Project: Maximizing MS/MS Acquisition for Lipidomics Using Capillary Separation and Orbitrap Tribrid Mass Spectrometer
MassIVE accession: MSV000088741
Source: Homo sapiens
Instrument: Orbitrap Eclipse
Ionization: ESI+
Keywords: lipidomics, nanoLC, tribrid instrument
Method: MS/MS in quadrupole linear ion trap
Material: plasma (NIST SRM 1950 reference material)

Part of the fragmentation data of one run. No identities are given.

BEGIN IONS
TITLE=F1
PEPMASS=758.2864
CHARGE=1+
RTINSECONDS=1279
184.060 100
185.050 12
475.839 9
300.054 8
299.105 7
519.828 5
476.722 5
520.958 4
358.973 4
86.003 4
149.019 3
476.153 3
360.084 3
358.671 3
429.142 3
477.117 3
416.064 3
225.069 3
415.034 2
239.080 2
97.124 2
355.034 2
430.103 2
356.146 2
281.282 2
520.299 2
286.126 2
73.056 2
END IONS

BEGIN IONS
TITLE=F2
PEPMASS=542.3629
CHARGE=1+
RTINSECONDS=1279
486.385 100
227.034 26
485.321 14
430.282 13
85.016 11
483.216 8
104.128 5
429.249 5
489.507 4
209.053 4
314.357 3
341.418 2
342.370 2
183.968 2
270.958 2
243.101 1
141.117 1
374.010 1
471.743 1
END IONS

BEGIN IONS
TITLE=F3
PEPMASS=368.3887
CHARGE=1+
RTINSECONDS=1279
353.283 100
311.300 76
100.991 39
102.023 31
312.184 29
198.084 20
350.282 18
57.041 16
197.113 16
297.167 14
199.962 9
58.907 7
340.323 6
255.988 6
84.110 6
71.023 6
284.175 4
254.103 4
294.069 3
110.925 3
85.085 3
121.111 3
123.125 3
83.104 3
97.116 3
95.066 3
145.082 3
255.150 3
END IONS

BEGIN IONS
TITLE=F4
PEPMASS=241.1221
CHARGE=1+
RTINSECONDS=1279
56.974 100
57.983 34
186.021 24
185.048 8
200.020 2
158.042 2
87.980 1
END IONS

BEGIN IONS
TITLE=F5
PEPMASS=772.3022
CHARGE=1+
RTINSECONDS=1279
183.992 100
490.002 56
533.982 16
268.253 16
221.032 11
225.082 11
299.079 10
83.026 10
68.969 10
239.228 10
238.837 8
97.010 7
295.218 6
149.041 6
167.028 5
369.178 4
728.422 4
534.461 4
74.053 4
111.076 4
70.972 4
238.180 3
294.890 3
315.331 3
294.020 3
316.269 3
81.076 3
674.226 3
END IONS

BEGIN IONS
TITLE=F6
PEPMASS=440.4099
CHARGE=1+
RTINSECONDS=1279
340.273 100
384.135 40
300.339 30
283.202 27
328.032 16
56.947 12
95.071 9
123.034 9
61.945 9
102.064 9
81.070 9
380.263 8
111.108 8
71.033 8
83.050 8
327.084 7
370.937 7
184.104 7
387.247 7
137.051 7
84.954 6
405.375 6
422.243 6
342.394 6
107.048 6
89.019 6
370.382 6
100.090 5
END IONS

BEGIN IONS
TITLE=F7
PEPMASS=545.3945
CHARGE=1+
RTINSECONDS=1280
183.987 100
104.064 72
527.357 29
95.079 19
184.908 19
128.937 18
80.903 16
105.042 15
83.084 13
489.471 12
97.084 12
499.552 12
509.360 11
433.335 11
399.087 10
369.856 10
101.950 10
486.301 10
481.149 10
111.077 9
133.076 9
123.102 9
108.880 8
134.958 8
247.254 8
153.034 8
485.312 8
165.117 8
END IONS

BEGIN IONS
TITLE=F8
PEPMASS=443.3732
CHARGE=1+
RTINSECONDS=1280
239.043 100
221.114 74
315.304 56
387.254 36
148.973 26
167.018 20
299.073 20
355.089 14
109.150 13
202.893 12
68.992 12
95.062 11
164.983 11
201.118 11
121.010 10
331.031 10
57.010 10
72.907 10
314.113 9
91.054 8
97.112 8
99.072 8
425.386 7
189.077 7
285.175 6
163.145 6
211.041 6
82.975 6
END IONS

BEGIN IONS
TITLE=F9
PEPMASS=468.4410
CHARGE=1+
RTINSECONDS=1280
368.367 100
184.006 32
311.298 25
356.833 22
356.442 18
328.388 17
104.126 16
173.155 16
89.116 15
59.955 12
142.105 12
398.969 12
97.996 11
450.347 11
370.931 10
133.156 10
153.945 10
451.431 9
85.094 9
88.080 8
82.981 8
283.162 7
340.228 7
384.879 7
111.012 7
81.065 6
56.939 6
123.121 6
END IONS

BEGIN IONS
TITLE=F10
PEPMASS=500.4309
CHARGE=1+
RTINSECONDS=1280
444.325 100
74.011 95
388.172 27
443.378 15
202.976 12
111.116 9
387.142 8
71.068 7
102.101 7
97.072 6
69.045 5
56.976 5
58.987 5
80.945 4
55.945 4
340.311 4
83.106 4
187.204 4
229.178 4
183.956 4
216.062 3
314.202 3
331.105 3
465.407 3
387.476 3
233.088 3
457.203 3
141.981 3
END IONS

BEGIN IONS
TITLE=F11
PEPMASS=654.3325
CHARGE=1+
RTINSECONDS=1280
119.025 100
581.274 87
120.071 34
637.192 32
637.507 23
525.117 20
183.990 9
457.484 5
638.012 4
91.103 4
553.763 4
386.093 3
138.999 3
600.406 3
554.117 3
516.309 3
511.862 3
583.501 3
518.271 3
636.502 3
636.194 3
416.044 3
485.222 3
357.894 2
580.336 2
401.194 2
513.317 2
236.264 2
END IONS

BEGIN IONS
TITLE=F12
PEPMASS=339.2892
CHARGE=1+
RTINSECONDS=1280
283.125 100
56.968 96
97.059 87
83.087 78
69.039 73
95.065 60
304.291 50
81.007 46
322.273 44
71.069 43
111.077 43
109.142 35
54.961 33
135.076 30
85.047 29
98.084 29
121.080 27
125.104 27
136.114 26
83.967 25
114.089 23
100.117 22
149.172 22
86.086 19
96.099 19
107.090 18
139.031 18
263.093 18
END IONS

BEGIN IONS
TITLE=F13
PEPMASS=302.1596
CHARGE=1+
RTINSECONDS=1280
99.023 100
302.162 38
102.131 21
213.133 15
54.986 10
123.147 10
284.188 7
56.918 7
202.046 6
81.062 5
141.010 5
109.150 4
162.003 4
95.004 4
132.972 4
162.883 4
105.006 3
145.055 3
68.980 3
221.103 3
249.137 3
57.993 3
119.016 2
67.012 2
85.072 2
137.141 2
70.985 2
216.104 2
END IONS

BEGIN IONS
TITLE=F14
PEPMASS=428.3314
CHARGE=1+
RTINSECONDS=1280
203.091 100
204.126 64
187.119 35
327.258 33
139.143 31
185.113 29
71.034 18
186.106 17
140.084 16
56.982 16
121.101 13
355.244 10
243.107 10
271.202 10
383.295 9
122.098 7
81.012 6
299.243 5
97.067 5
72.082 5
165.116 4
68.996 4
205.018 3
157.134 3
149.143 3
83.079 2
57.951 2
167.042 2
END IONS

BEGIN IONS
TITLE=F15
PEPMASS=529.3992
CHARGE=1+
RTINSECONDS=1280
472.395 100
102.075 50
184.104 31
104.132 25
416.208 22
510.366 10
471.264 10
415.295 8
283.237 7
186.955 6
85.019 5
88.099 4
86.039 4
132.959 3
475.305 3
360.004 3
481.103 2
89.082 2
56.973 2
286.257 2
345.188 2
473.078 2
119.080 2
73.978 2
100.079 2
510.786 2
102.989 2
99.076 2
END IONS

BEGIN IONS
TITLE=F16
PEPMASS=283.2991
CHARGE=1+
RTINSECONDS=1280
142.019 100
88.021 37
55.001 14
69.027 6
57.041 5
83.058 4
97.103 3
71.072 2
111.120 2
85.103 2
END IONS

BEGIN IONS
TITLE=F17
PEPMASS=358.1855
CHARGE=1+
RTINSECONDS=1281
99.115 100
99.999 35
303.092 17
341.141 13
270.133 13
56.907 11
54.952 10
71.044 9
73.020 7
95.054 7
177.136 6
225.958 6
81.043 6
85.027 5
111.039 4
69.017 4
151.014 4
135.013 4
109.137 4
238.120 4
123.051 3
325.186 3
121.096 3
83.038 3
269.271 3
91.012 2
55.941 2
137.159 2
END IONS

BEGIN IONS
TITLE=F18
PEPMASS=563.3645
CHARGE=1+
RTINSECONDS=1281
451.271 100
507.358 50
395.177 7
545.340 2
END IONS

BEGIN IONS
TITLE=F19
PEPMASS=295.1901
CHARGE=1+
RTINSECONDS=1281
225.062 100
57.048 68
71.036 23
91.031 22
73.005 21
95.093 17
227.003 16
85.072 15
81.053 14
109.096 10
155.040 10
83.042 8
137.050 8
97.086 7
67.059 6
277.231 5
221.112 5
54.999 5
123.039 4
239.078 4
42.939 3
111.136 3
193.105 3
161.121 3
133.087 3
249.125 2
151.074 2
225.766 2
END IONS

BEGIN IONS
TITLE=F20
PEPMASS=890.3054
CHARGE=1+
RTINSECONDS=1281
589.940 100
634.113 63
268.209 50
97.120 41
590.362 39
311.212 28
294.238 28
872.150 22
83.093 21
312.275 19
774.100 13
80.972 12
85.009 12
184.011 12
111.049 11
310.055 10
311.727 9
228.163 9
828.437 8
163.001 8
463.092 7
428.061 7
102.101 7
275.932 7
210.019 7
98.049 6
335.841 6
238.290 6
END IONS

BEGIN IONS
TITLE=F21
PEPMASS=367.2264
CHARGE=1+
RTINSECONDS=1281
197.001 100
311.175 45
349.309 34
57.016 34
255.151 18
293.084 12
339.288 12
58.925 8
283.184 8
237.037 7
81.028 7
71.103 6
159.061 5
83.021 5
68.966 5
109.105 4
244.085 4
213.042 4
227.246 4
265.196 3
123.097 3
309.134 3
85.021 3
111.133 3
254.756 3
135.102 3
199.173 3
226.068 3
END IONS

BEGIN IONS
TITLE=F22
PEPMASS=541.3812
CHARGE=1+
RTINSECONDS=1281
486.333 100
485.364 14
430.248 14
227.047 8
429.320 6
104.099 5
342.289 4
483.396 3
485.887 2
243.060 2
341.375 2
84.970 2
471.402 2
184.103 1
122.978 1
208.993 1
97.043 1
489.356 1
340.182 1
270.950 1
507.389 1
END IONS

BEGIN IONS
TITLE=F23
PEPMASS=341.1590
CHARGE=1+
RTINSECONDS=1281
99.040 100
91.098 86
72.935 78
324.942 30
56.920 23
95.099 16
70.942 14
109.068 12
81.010 12
83.101 11
85.027 10
67.051 9
285.207 9
229.014 8
69.001 5
159.064 5
187.065 5
201.079 5
145.016 5
269.107 5
173.137 4
197.082 4
93.069 4
111.045 4
121.053 4
107.013 4
74.950 4
133.043 4
END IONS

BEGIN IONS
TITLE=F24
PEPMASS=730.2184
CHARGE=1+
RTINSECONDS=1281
475.977 100
520.089 89
184.162 78
234.217 71
135.109 33
109.114 32
95.070 30
80.960 28
252.230 26
66.880 17
97.061 16
83.065 14
490.012 14
191.035 11
166.008 11
68.924 11
123.000 11
140.110 10
153.959 10
161.050 8
185.177 8
112.108 7
618.230 7
223.970 7
111.066 7
138.134 6
534.077 6
662.351 6
END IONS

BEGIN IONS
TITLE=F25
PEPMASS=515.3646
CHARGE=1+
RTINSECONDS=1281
459.351 100
403.279 74
515.372 66
347.225 22
88.097 9
389.226 7
269.111 6
213.066 5
445.366 4
497.484 3
402.253 3
291.124 2
121.084 2
469.266 2
191.175 2
181.052 2
460.049 2
413.342 2
164.993 1
458.323 1
333.331 1
82.978 1
56.961 1
325.310 1
346.069 1
457.970 1
END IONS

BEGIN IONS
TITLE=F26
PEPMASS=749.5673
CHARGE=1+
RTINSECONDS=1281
368.340 100
311.253 9
183.955 9
368.777 8
182.016 8
394.359 7
520.896 5
521.510 5
477.146 4
566.428 4
519.950 4
520.256 4
689.511 3
102.117 3
225.152 3
476.820 3
80.995 3
625.522 3
476.328 3
369.395 3
475.978 2
122.094 2
693.638 2
731.197 2
611.746 2
541.497 2
330.075 2
96.892 2
END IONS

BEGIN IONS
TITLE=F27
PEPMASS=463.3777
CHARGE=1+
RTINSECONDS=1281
407.294 100
360.012 68
430.109 34
177.096 25
445.361 24
358.916 19
109.052 13
72.970 13
148.915 11
167.062 11
341.953 10
359.295 10
403.366 10
427.272 9
69.005 9
91.055 8
446.009 8
417.368 8
81.059 8
223.126 7
125.003 7
111.136 7
179.044 7
399.313 7
165.122 7
135.032 7
139.111 7
95.058 7
END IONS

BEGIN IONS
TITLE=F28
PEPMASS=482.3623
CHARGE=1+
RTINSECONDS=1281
74.043 100
104.088 16
89.084 11
422.417 10
341.358 10
133.107 8
283.121 7
184.008 7
447.421 5
56.950 5
55.939 4
142.054 4
123.165 3
109.132 3
71.059 3
241.085 3
426.177 3
96.948 3
69.018 2
465.433 2
230.043 2
125.050 2
369.839 2
88.056 2
421.990 2
86.070 2
421.413 2
429.332 2
END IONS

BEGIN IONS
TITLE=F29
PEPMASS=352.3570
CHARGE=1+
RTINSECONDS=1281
57.064 100
241.079 55
185.073 29
297.203 28
END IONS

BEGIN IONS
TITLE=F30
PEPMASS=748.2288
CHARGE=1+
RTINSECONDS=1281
224.238 100
520.008 97
476.234 47
475.858 46
565.474 31
730.357 18
183.949 16
689.538 14
83.075 11
69.001 11
97.052 10
196.243 8
223.900 8
81.110 7
140.011 7
226.180 6
95.059 6
83.937 6
112.067 6
168.157 6
111.094 5
182.116 5
266.229 5
153.995 5
98.126 5
184.955 5
688.149 4
270.190 4
END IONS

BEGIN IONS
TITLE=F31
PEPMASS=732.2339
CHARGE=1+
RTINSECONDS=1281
184.003 100
254.237 94
236.226 53
210.173 40
109.050 30
81.059 28
95.084 21
111.117 17
154.128 15
98.121 15
66.949 14
508.946 13
112.048 12
137.166 12
83.057 12
589.935 11
365.062 10
70.014 10
424.940 8
714.291 8
576.877 8
426.186 7
441.752 7
732.241 7
330.933 7
134.984 6
540.890 6
128.002 6
END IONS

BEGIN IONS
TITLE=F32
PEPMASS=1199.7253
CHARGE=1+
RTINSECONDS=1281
492.561 100
236.220 97
264.265 96
204.133 55
126.086 25
474.372 21
254.239 20
978.852 14
908.723 12
654.599 9
138.101 8
816.922 5
474.693 5
476.490 5
144.014 5
336.969 5
816.508 5
282.348 5
462.743 5
545.681 4
186.031 4
266.162 4
264.711 4
791.913 4
252.098 4
797.889 3
104.006 3
932.443 3
END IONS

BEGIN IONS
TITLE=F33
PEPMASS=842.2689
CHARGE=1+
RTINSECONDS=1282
616.104 100
184.079 41
656.282 27
119.063 19
655.871 15
125.002 14
291.140 8
824.079 6
824.480 5
641.943 5
292.032 5
630.050 5
559.139 5
541.421 4
626.024 4
739.967 4
642.382 4
137.950 4
668.012 4
258.180 4
425.862 4
428.109 4
264.263 3
124.004 3
86.071 3
616.696 3
672.216 3
263.313 3
END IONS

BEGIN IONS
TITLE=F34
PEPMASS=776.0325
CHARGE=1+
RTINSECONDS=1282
510.880 100
542.910 76
468.805 64
605.946 59
514.943 55
578.956 51
384.820 46
715.846 42
426.805 39
592.002 30
355.094 24
483.785 21
716.241 19
399.830 19
472.790 16
183.980 15
475.926 15
525.802 14
441.663 13
484.095 13
526.183 12
536.822 12
515.784 12
399.110 11
484.952 11
526.909 11
467.757 10
526.607 10
END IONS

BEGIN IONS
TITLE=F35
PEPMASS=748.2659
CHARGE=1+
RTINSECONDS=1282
476.016 100
520.092 60
224.215 50
565.456 26
184.052 25
520.622 10
68.975 9
140.135 8
126.046 8
112.064 8
689.231 7
266.265 7
730.124 7
123.160 6
476.660 5
689.714 5
690.060 5
225.183 5
226.247 5
660.326 4
83.017 4
252.256 4
110.976 4
84.974 4
186.117 3
618.198 3
95.132 3
168.124 3
END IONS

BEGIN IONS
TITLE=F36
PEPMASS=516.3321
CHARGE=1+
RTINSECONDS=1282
102.119 100
460.337 61
404.271 31
119.081 25
403.193 14
348.071 14
135.103 9
459.188 7
390.218 5
347.128 5
73.977 4
498.487 4
443.127 4
269.040 3
355.167 3
147.041 3
104.048 2
230.117 2
386.023 2
290.980 2
414.402 2
415.112 2
213.160 2
494.411 2
171.070 2
473.961 2
90.109 2
432.329 2
END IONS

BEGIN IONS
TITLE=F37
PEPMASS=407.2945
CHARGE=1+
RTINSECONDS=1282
315.367 100
351.234 21
295.143 19
314.286 17
56.949 12
239.143 6
97.082 5
314.951 5
123.074 4
71.011 3
109.074 3
95.098 3
111.071 3
81.016 3
89.083 3
389.311 2
82.996 2
361.352 2
183.086 2
164.984 2
124.996 2
315.841 2
85.039 2
203.139 2
371.403 2
121.084 2
153.027 2
62.021 2
END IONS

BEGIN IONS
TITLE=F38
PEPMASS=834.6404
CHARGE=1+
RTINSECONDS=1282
184.077 100
297.127 34
240.971 22
574.394 10
357.001 8
574.849 7
185.087 7
492.436 6
264.065 5
353.051 5
355.962 4
816.584 4
295.153 4
656.143 3
254.189 3
468.953 3
573.544 3
474.434 3
353.368 3
86.060 3
95.042 3
441.925 3
157.045 3
97.050 3
425.084 3
146.951 3
384.780 3
777.461 3
END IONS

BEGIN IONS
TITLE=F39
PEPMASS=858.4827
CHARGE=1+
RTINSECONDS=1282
427.219 100
183.990 48
413.164 23
427.704 12
237.105 10
295.071 9
576.070 9
229.035 8
185.114 8
253.021 7
675.601 7
135.021 7
133.000 7
111.094 6
129.022 6
170.955 5
395.192 5
86.111 5
95.054 5
573.361 5
80.961 5
363.078 5
360.019 5
672.003 5
499.023 5
147.012 4
559.278 4
688.056 4
END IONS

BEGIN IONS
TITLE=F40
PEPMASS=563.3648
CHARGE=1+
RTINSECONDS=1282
314.356 100
452.265 31
508.369 20
451.289 8
231.058 6
210.963 5
71.029 3
269.136 3
507.342 3
104.065 2
80.934 2
61.888 2
396.163 2
250.945 2
183.071 2
162.972 1
184.070 1
546.549 1
102.117 1
END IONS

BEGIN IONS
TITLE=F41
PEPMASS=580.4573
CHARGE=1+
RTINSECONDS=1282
383.390 100
104.059 10
160.955 9
411.979 8
147.101 7
85.043 7
109.034 7
562.563 6
95.054 6
81.052 5
121.008 5
527.561 5
506.900 5
243.166 5
507.484 5
524.183 4
184.128 4
135.132 4
400.350 4
451.419 4
261.225 4
188.964 4
175.036 4
165.060 3
137.039 3
273.165 3
266.147 3
142.132 3
END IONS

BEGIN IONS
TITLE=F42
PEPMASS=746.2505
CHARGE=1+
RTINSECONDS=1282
264.262 100
184.076 73
282.278 61
476.053 48
95.116 32
109.075 31
239.178 27
81.111 22
83.116 21
68.947 18
238.212 15
97.095 15
456.747 14
520.132 12
98.060 12
513.692 11
623.093 11
180.071 10
414.809 10
67.068 10
224.980 8
123.033 8
124.046 8
152.113 8
126.148 7
151.066 7
429.769 6
541.139 6
END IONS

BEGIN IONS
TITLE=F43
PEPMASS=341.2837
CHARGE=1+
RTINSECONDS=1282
99.048 100
73.004 36
91.106 35
56.949 18
54.905 15
324.950 11
71.052 10
85.075 9
95.107 7
81.094 6
323.064 5
109.031 4
97.121 4
285.343 4
69.020 4
284.318 4
225.061 4
175.116 3
145.027 3
171.095 3
269.086 3
111.083 3
159.102 3
83.053 3
161.048 3
123.071 3
116.936 3
173.070 2
END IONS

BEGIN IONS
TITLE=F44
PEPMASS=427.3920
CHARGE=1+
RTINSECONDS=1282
203.084 100
185.123 20
71.049 12
121.130 11
97.074 3
81.076 3
149.074 3
157.101 2
165.095 2
203.774 2
69.102 2
111.121 2
167.091 2
95.075 2
205.048 1
131.079 1
83.064 1
END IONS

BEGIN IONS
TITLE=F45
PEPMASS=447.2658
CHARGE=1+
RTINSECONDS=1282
148.958 100
71.011 54
85.051 52
56.965 37
361.055 28
167.048 15
412.289 11
117.101 10
429.286 10
370.375 10
342.943 10
90.933 9
358.911 8
99.076 7
73.094 7
177.096 6
223.079 6
83.035 5
97.121 4
401.372 4
205.046 4
419.303 4
405.472 3
118.039 3
151.031 3
69.085 3
224.946 3
140.037 3
END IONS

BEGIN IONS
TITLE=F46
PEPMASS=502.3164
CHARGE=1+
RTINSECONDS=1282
88.019 100
390.221 39
446.216 25
314.306 23
74.015 19
360.244 12
308.312 11
389.205 10
119.100 10
165.059 9
123.154 9
159.039 8
361.106 8
359.209 8
122.048 8
314.712 6
291.347 6
485.062 6
334.127 5
88.966 5
133.091 5
333.034 5
56.906 5
209.058 5
71.024 5
442.330 5
247.244 5
367.425 4
END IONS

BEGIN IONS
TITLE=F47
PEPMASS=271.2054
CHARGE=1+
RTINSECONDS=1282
271.206 100
56.996 31
142.044 29
147.091 29
229.066 24
158.991 21
109.128 18
253.176 17
69.040 17
71.051 16
54.963 16
211.095 15
95.070 15
123.149 13
189.005 12
214.965 12
148.918 12
80.970 12
88.108 12
160.976 12
85.094 12
187.172 10
243.103 9
97.073 9
197.195 8
163.167 8
168.933 8
175.165 8
END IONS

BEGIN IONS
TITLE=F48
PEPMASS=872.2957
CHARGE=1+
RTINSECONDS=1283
590.036 100
634.177 22
314.273 21
83.120 21
97.019 21
590.520 19
316.380 19
315.190 18
294.196 14
184.053 12
482.846 8
74.012 6
84.979 6
251.966 6
503.311 5
690.880 5
140.012 5
559.417 5
579.186 5
770.294 5
148.865 5
738.210 5
558.606 5
588.311 5
718.171 4
484.851 4
333.311 4
266.227 4
END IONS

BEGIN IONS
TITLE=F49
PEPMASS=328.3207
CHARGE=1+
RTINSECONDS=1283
239.046 100
221.042 82
75.996 69
57.004 54
71.073 28
99.120 24
85.083 22
73.943 20
225.052 19
68.905 19
88.048 10
73.004 8
97.048 8
111.108 7
90.972 7
230.121 6
216.235 6
244.236 6
153.999 5
143.019 5
233.983 5
187.132 4
109.044 4
256.159 4
153.103 4
121.025 4
227.067 3
223.124 3
END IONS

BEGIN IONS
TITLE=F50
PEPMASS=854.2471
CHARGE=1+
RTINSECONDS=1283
357.034 100
356.078 48
359.056 41
358.102 37
355.139 34
184.044 30
361.030 29
300.968 24
73.013 23
285.044 22
287.080 21
359.916 19
373.056 15
225.063 15
431.090 15
223.112 14
299.071 14
300.046 13
372.071 11
91.029 10
167.069 10
361.853 10
342.833 9
432.927 9
286.035 8
302.099 8
302.971 8
432.174 7
END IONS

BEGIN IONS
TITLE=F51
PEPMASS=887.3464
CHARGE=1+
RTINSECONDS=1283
314.331 100
870.445 24
870.048 13
802.614 5
441.335 4
467.522 4
870.842 3
97.067 3
469.371 3
265.282 3
607.445 3
145.018 3
761.589 3
449.476 3
475.291 3
427.322 3
566.030 3
188.117 3
313.979 3
554.582 3
328.083 3
342.369 2
455.671 2
836.407 2
119.116 2
504.302 2
243.014 2
828.065 2
END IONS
